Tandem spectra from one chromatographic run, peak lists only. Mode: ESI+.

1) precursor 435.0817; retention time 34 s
121.0617 18
152.9807 26
159.0568 19
170.9976 58
189.0066 31
207.0206 19
287.0172 16
303.0355 100
321.0493 61
419.1729 16

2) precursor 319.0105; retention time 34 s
77.0029 42
145.0177 92
158.9723 75
224.0801 37
245.1433 32
254.1607 38
289.3074 33
300.9952 100
317.1365 53
317.1794 37

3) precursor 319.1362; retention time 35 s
158.9778 5
192.9948 8
204.9776 6
205.0859 6
207.0411 7
224.1006 6
264.0996 6
300.1726 10
303.0588 6
319.1344 100

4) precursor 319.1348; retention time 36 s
100.1163 4
158.9735 9
183.0937 4
184.9693 4
244.0399 4
262.0474 4
273.0114 4
301.0022 14
317.1312 8
319.1344 100

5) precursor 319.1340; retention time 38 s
123.1163 6
152.0693 6
165.0527 7
220.0006 6
236.0452 5
258.0099 5
270.0425 6
282.1027 6
317.2012 6
319.1365 100

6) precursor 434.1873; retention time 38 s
140.0649 15
166.0879 10
196.9912 11
201.0677 14
218.0966 11
235.2105 10
289.1605 16
359.0720 13
432.2843 10
434.1908 100

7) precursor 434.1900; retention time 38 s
121.0663 8
127.0857 7
140.0648 12
141.1007 6
169.1002 11
185.0742 6
273.1531 6
308.1636 7
323.1502 7
434.1920 100

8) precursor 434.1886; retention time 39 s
127.0895 15
140.0667 14
159.0577 11
166.0856 10
169.0953 15
201.0682 24
257.2014 11
323.1568 13
374.1563 14
434.1872 100

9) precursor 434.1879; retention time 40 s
127.0947 7
140.0719 11
155.1129 7
158.9918 7
169.0901 14
201.0667 17
257.1974 7
289.1707 11
290.0892 8
434.1868 100

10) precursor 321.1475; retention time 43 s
120.0769 8
128.9848 7
237.0417 7
237.1507 7
240.0456 7
262.1161 7
268.0163 7
318.1182 6
319.1041 22
319.1364 100

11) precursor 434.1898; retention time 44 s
126.0570 6
169.0957 12
170.1691 5
200.1746 6
260.1496 5
267.1787 8
272.1409 7
391.1364 7
416.1876 8
434.1895 100

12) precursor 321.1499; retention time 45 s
127.0915 8
140.0538 11
143.0324 9
166.0828 12
178.0802 10
240.9588 10
301.1163 9
302.0114 9
319.1343 99
321.1514 100

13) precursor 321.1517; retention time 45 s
120.0805 21
123.0494 5
154.1186 5
166.0866 13
193.0392 6
278.0537 6
294.0947 6
301.0988 5
319.1350 99
321.1496 100

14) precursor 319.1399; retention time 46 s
110.0708 4
124.9817 4
169.0043 4
183.0619 4
228.0784 4
258.1112 4
284.0867 5
291.9441 4
297.9854 5
319.1353 100

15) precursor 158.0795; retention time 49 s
84.0412 4
98.0594 4
106.9943 8
112.0780 14
125.0003 6
125.0220 3
129.0987 3
130.0490 3
147.0280 4
158.0798 100

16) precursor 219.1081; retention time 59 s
98.0221 13
100.0774 20
142.0839 27
150.1340 10
166.0807 11
177.9833 8
180.9907 13
202.1049 10
217.1032 100
219.1070 47

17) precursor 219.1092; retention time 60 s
90.0428 11
90.0563 21
116.0329 11
124.0741 13
160.1007 16
184.0679 14
195.0547 13
213.9793 12
217.1042 100
219.1074 70

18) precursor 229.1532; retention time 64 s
83.0493 100
101.0241 69
141.0191 74
151.0366 69
163.9405 91
170.0252 60
203.0178 77
204.9630 46
210.0820 69

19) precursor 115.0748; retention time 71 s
90.9464 7
97.0650 36
109.9571 4
115.0729 100

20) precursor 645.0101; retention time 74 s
271.1295 61
353.1868 67
358.3927 54
436.0092 59
464.1709 51
554.0934 54
612.2088 59
620.9427 44
641.4996 46
645.0062 100

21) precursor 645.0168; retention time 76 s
248.0389 45
381.6507 37
452.3214 50
454.9243 31
488.0560 35
500.8765 35
538.9911 37
602.0278 44
637.8515 33
645.0087 100

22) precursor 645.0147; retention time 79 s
136.0139 80
215.9718 56
292.9150 82
298.9146 100
354.0331 62
354.9406 56
396.0052 89
398.0227 62
598.9512 78
642.2717 69

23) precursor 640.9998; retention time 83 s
226.9945 46
294.9082 46
310.1051 59
386.8134 78
455.9846 53
548.9348 44
562.0245 100
570.8078 53
602.0247 44
603.0412 47

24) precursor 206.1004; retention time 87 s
118.0633 11
142.0647 7
144.0518 9
144.0772 30
146.0614 73
148.0776 9
156.0689 8
170.0609 14
188.0687 100
189.0681 10

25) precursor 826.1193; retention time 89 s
188.0648 9
261.0678 9
287.9447 11
347.3947 10
349.9659 9
421.2281 10
622.0248 100
622.1453 9
708.0541 10
736.9561 11

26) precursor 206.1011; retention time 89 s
117.0569 6
118.0642 19
130.0640 4
143.0734 7
144.0784 27
145.0694 4
146.0571 50
159.0878 5
188.0690 100
189.0729 18

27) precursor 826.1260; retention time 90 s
188.0674 15
205.0979 21
477.4191 10
501.8891 10
512.4523 10
558.0146 13
622.0269 100
623.0307 22
644.0155 11
672.0934 10

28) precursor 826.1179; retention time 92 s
115.0515 8
188.0699 25
202.0666 9
205.0955 15
206.0894 10
421.4407 8
433.8184 8
622.0310 100
673.5624 10
753.0170 9

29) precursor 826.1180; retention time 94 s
132.0772 9
188.0691 49
189.0706 11
205.0928 31
212.9169 9
422.8992 9
523.4216 9
622.0311 100
623.0294 19
707.9929 9

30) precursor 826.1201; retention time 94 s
142.0681 5
146.0567 6
188.0647 12
205.0944 15
393.9632 6
477.9825 10
540.0110 8
557.3215 6
622.0253 100
623.0413 7

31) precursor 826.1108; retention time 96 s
115.0490 6
205.0965 20
206.0996 6
212.9188 7
240.9633 6
534.4241 6
552.0815 6
622.0304 100
623.0332 20
727.8859 6

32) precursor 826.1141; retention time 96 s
144.0774 11
205.0951 32
313.9608 9
340.9603 9
363.1042 34
392.9444 9
437.7779 11
585.0469 8
622.0289 100
623.0378 20

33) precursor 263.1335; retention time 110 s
261.1295 100
263.1338 24

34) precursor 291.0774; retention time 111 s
86.0929 7
122.0223 5
133.0134 11
177.0421 12
179.0692 6
203.0234 7
207.0526 9
222.0748 11
289.0863 100
291.0797 59

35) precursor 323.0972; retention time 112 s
145.0172 16
189.0433 25
207.0554 13
233.0617 16
251.0804 13
277.0962 100
278.0949 21
284.0916 9
295.1103 20
323.0947 19

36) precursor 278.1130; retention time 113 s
84.0784 10
111.0924 10
140.0690 11
175.0581 10
233.0098 12
233.1449 15
255.0651 17
275.1184 11
276.1112 100
278.1167 27

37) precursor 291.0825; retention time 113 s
152.0721 13
177.0447 12
247.0493 10
247.0810 12
266.3112 11
281.0677 10
285.7159 11
289.0843 100
289.1214 30
291.0804 91

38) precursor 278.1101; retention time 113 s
105.0374 12
112.0766 10
115.0693 10
211.9983 15
213.9240 12
233.0682 15
235.0593 11
255.8815 14
276.1127 100
278.1093 23

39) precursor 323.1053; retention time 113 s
136.0793 10
145.0165 19
163.0315 12
189.0400 29
207.0533 32
233.0695 24
251.0895 10
277.0960 100
321.1543 16
323.1025 24

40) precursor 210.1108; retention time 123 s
87.0434 7
151.0938 8
162.0542 5
174.9872 6
182.0449 7
210.1112 100

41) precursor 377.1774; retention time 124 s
91.0508 9
101.0628 10
106.0841 9
136.0784 8
232.0564 9
268.0064 9
278.8527 9
330.0022 9
375.1563 10
377.1747 100

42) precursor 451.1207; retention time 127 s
211.1201 8
271.1124 9
287.1467 10
310.1274 9
330.1320 8
331.1835 14
430.0378 8
430.1580 8
449.1769 9
451.1216 100

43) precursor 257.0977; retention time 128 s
85.1008 7
112.0499 7
134.9521 5
140.0801 6
143.9555 11
158.9360 8
230.2254 6
235.0553 10
239.1505 7
257.0995 100

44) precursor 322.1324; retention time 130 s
161.0612 6
208.1799 6
209.2530 7
263.1079 7
277.0945 9
279.1604 7
302.0728 5
319.1388 6
320.1401 100
322.1347 22

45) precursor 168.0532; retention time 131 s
84.9633 11
126.0440 20
133.0029 5
139.0423 10
140.0477 5
146.0426 11
147.0360 8
148.0557 20
160.9897 5
168.0536 100

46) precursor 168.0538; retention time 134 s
84.9600 21
117.0379 4
125.0612 4
125.9820 10
126.0446 11
134.9726 4
139.0526 15
146.0430 6
163.0236 6
168.0536 100

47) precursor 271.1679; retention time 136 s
127.9738 5
152.0658 7
154.0834 5
167.0975 5
203.0582 6
235.0992 7
247.0717 5
253.1525 11
261.0271 6
271.1652 100

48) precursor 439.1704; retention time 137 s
150.0517 11
180.0818 10
292.8507 12
312.9861 13
349.1834 100
350.1794 30
395.1579 13
420.1362 11
437.1895 11
439.1671 77

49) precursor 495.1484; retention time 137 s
119.1095 5
121.0639 5
180.0976 17
214.0768 4
276.1009 5
375.1972 9
413.1856 5
431.1746 5
492.2180 7
495.1465 100

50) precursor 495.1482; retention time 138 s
180.0967 3
249.0798 3
309.0396 3
335.1769 4
339.1064 3
366.0582 3
370.1329 4
375.1993 8
493.1624 5
495.1483 100

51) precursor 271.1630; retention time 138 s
126.0926 14
127.1003 5
128.0994 7
192.1475 5
225.1258 7
235.0233 7
246.9965 6
254.0567 6
254.1725 6
271.1638 100

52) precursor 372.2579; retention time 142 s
89.0610 13
133.0855 19
177.1141 11
194.1248 7
283.1743 9
327.2012 73
328.2012 23
337.1488 7
351.1577 16
372.2582 100

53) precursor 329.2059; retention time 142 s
89.0590 91
90.0630 6
133.0848 99
134.0887 9
177.1109 40
178.1149 6
221.1380 9
239.1476 7
283.1734 7
327.2000 100

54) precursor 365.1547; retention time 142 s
305.1557 13
306.1607 3
363.1617 100
365.1580 20

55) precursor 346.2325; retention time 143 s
89.0589 46
133.0846 47
134.0885 4
177.1107 20
183.0770 9
221.1359 4
327.2000 100
328.2032 27
329.2044 6
344.2254 5

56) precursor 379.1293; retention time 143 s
177.0424 6
189.0408 6
203.0609 7
207.0543 5
233.0676 5
277.0959 11
319.1301 8
321.1185 5
377.1398 49
379.1291 100

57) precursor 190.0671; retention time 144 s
126.0434 7
139.0524 21
146.0563 9
148.0577 5
152.0620 9
161.0649 30
163.0255 6
168.0527 12
169.0568 7
190.0670 100

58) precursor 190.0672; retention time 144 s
113.0322 6
117.0341 10
126.0435 10
139.0497 37
146.0606 9
148.0563 10
155.0457 8
161.0641 30
168.0525 8
190.0670 100

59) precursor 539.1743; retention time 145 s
193.0439 5
347.1568 6
385.1778 5
419.2202 14
420.2191 5
438.2389 5
454.1096 5
537.1445 5
537.1991 5
539.1741 100

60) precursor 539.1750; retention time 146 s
137.0793 4
195.0574 2
419.2238 12
420.2276 3
437.2335 7
523.2610 2
536.7397 3
537.1465 4
537.1800 3
539.1748 100

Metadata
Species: Homo sapiens
Instrument: maXis impact HD
Sample: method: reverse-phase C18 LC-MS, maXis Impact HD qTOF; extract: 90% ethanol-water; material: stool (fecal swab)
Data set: American Gut Phase 1 - Metabolomics
